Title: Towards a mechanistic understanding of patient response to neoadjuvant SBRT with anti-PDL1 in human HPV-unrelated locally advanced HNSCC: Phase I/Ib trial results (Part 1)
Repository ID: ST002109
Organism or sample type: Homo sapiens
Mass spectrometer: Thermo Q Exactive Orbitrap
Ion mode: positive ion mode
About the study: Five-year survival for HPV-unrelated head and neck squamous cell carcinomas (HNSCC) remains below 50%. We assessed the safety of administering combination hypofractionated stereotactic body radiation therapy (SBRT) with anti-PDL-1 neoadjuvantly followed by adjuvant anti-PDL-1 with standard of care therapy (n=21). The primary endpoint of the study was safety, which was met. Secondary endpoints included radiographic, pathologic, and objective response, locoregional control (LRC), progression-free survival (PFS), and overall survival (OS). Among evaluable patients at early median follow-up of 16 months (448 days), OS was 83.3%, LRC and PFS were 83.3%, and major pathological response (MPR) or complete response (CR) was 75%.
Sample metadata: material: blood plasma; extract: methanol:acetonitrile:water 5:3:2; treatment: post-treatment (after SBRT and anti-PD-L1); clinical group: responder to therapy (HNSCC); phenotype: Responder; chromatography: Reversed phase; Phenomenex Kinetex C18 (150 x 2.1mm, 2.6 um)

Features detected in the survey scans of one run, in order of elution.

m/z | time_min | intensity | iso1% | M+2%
311.185 | 2.11 | 1.9e4 | - | -
395.167 | 2.11 | 1.8e4 | - | -
129.139 | 2.11 | 1.6e4 | - | -
798.537 | 2.11 | 1.2e4 | - | -
783.377 | 2.11 | 8.9e3 | - | -
258.206 | 2.11 | 8.0e3 | - | -
342.336 | 2.11 | 7.4e3 | - | -
249.206 | 2.11 | 7.2e3 | - | -
103.956 | 2.11 | 6.3e3 | - | -
145.985 | 2.11 | 5.9e3 | - | -
223.096 | 2.11 | 5.9e3 | - | -
287.148 | 2.11 | 5.9e3 | - | -
713.371 | 2.11 | 2.1e4 | - | -
550.358 | 2.11 | 1.7e4 | - | -
172.169 | 2.11 | 1.4e4 | - | -
555.313 | 2.11 | 1.1e4 | - | -
304.299 | 2.12 | 3.9e4 | 23 | -
286.143 | 2.12 | 1.2e4 | - | -
372.310 | 2.12 | 1.0e4 | - | -
836.462 | 2.12 | 9.9e3 | - | -
96.922 | 2.12 | 5.4e3 | - | -
127.112 | 2.12 | 5.3e3 | - | -
515.321 | 2.12 | 4.8e3 | - | -
105.111 | 2.13 | 2.6e4 | - | -
679.408 | 2.13 | 1.5e4 | - | -
661.378 | 2.13 | 1.2e4 | - | -
213.196 | 2.13 | 6.2e3 | - | -
683.360 | 2.14 | 2.9e4 | 33 | -
112.076 | 2.14 | 1.8e4 | - | -
806.452 | 2.14 | 1.6e4 | 44 | -
240.196 | 2.14 | 9.7e3 | - | -
811.407 | 2.14 | 9.1e3 | - | -
201.185 | 2.14 | 7.3e3 | - | -
299.149 | 2.14 | 7.1e3 | - | -
137.132 | 2.14 | 6.6e3 | - | -
81.071 | 2.14 | 5.7e3 | - | -
415.211 | 2.15 | 2.6e5 | 26 | 5
437.193 | 2.15 | 3.3e4 | 30 | -
184.169 | 2.15 | 2.6e4 | - | -
212.201 | 2.16 | 7.9e4 | - | -
281.138 | 2.16 | 1.6e4 | - | -
576.301 | 2.16 | 7.9e3 | - | -
401.216 | 2.17 | 1.8e5 | 21 | -
423.198 | 2.17 | 1.3e5 | 19 | -
256.299 | 2.17 | 1.2e5 | 18 | -
446.274 | 2.17 | 8.5e4 | 21 | -
439.172 | 2.17 | 2.9e4 | - | -
736.447 | 2.17 | 2.6e4 | - | -
741.402 | 2.17 | 1.7e4 | 45 | -
864.493 | 2.17 | 1.5e4 | - | -
398.326 | 2.17 | 1.3e4 | - | -
869.449 | 2.18 | 1.5e4 | - | -
149.060 | 2.18 | 9.4e3 | - | -
302.232 | 2.19 | 1.1e4 | - | -
285.206 | 2.19 | 8.3e3 | - | -
307.188 | 2.19 | 6.8e3 | - | -
424.341 | 2.21 | 5.6e4 | 27 | -
352.357 | 2.21 | 3.0e4 | 27 | -
357.278 | 2.21 | 2.5e4 | - | -
195.101 | 2.21 | 2.1e4 | - | -
279.206 | 2.21 | 2.1e4 | - | -
309.206 | 2.21 | 1.2e4 | - | -
298.346 | 2.21 | 1.1e4 | - | -
296.294 | 2.21 | 8.7e3 | - | -
167.070 | 2.21 | 5.0e3 | - | -
281.165 | 2.22 | 5.1e4 | 20 | -
668.176 | 2.22 | 7.2e3 | - | -
170.096 | 2.22 | 6.6e3 | - | -
391.284 | 2.22 | 5.6e3 | - | -
95.061 | 2.23 | 8.7e4 | - | -
897.480 | 2.23 | 1.7e4 | - | -
892.525 | 2.23 | 1.2e4 | - | -
604.332 | 2.23 | 1.3e5 | 31 | 8
609.287 | 2.23 | 7.0e4 | 44 | -
632.363 | 2.23 | 2.1e4 | - | -
625.262 | 2.23 | 1.7e4 | - | -
829.553 | 2.23 | 6.8e3 | - | -
198.185 | 2.24 | 8.1e3 | - | -
740.520 | 2.24 | 5.0e3 | - | -
474.306 | 2.25 | 2.2e5 | 29 | -
186.185 | 2.25 | 7.4e3 | - | -
152.118 | 2.25 | 6.5e3 | - | -
766.536 | 2.25 | 5.9e3 | - | -
467.204 | 2.25 | 8.3e4 | 26 | -
82.639 | 2.25 | 2.5e4 | - | -
83.486 | 2.25 | 2.3e4 | - | -
145.985 | 2.25 | 6.3e3 | - | -
831.568 | 2.25 | 5.7e3 | - | -
115.070 | 2.26 | 9.5e3 | - | -
156.065 | 2.26 | 6.1e3 | - | -
207.033 | 2.26 | 5.7e3 | - | -
67.030 | 2.27 | 5.2e3 | - | -
114.043 | 2.28 | 6.3e3 | - | -
267.172 | 2.28 | 5.3e4 | - | -
83.040 | 2.28 | 1.9e4 | - | -
211.109 | 2.28 | 1.1e4 | - | -
140.011 | 2.28 | 8.0e3 | - | -
315.093 | 2.28 | 6.2e3 | - | -
69.054 | 2.29 | 1.1e4 | - | -
145.097 | 2.29 | 9.0e3 | - | -
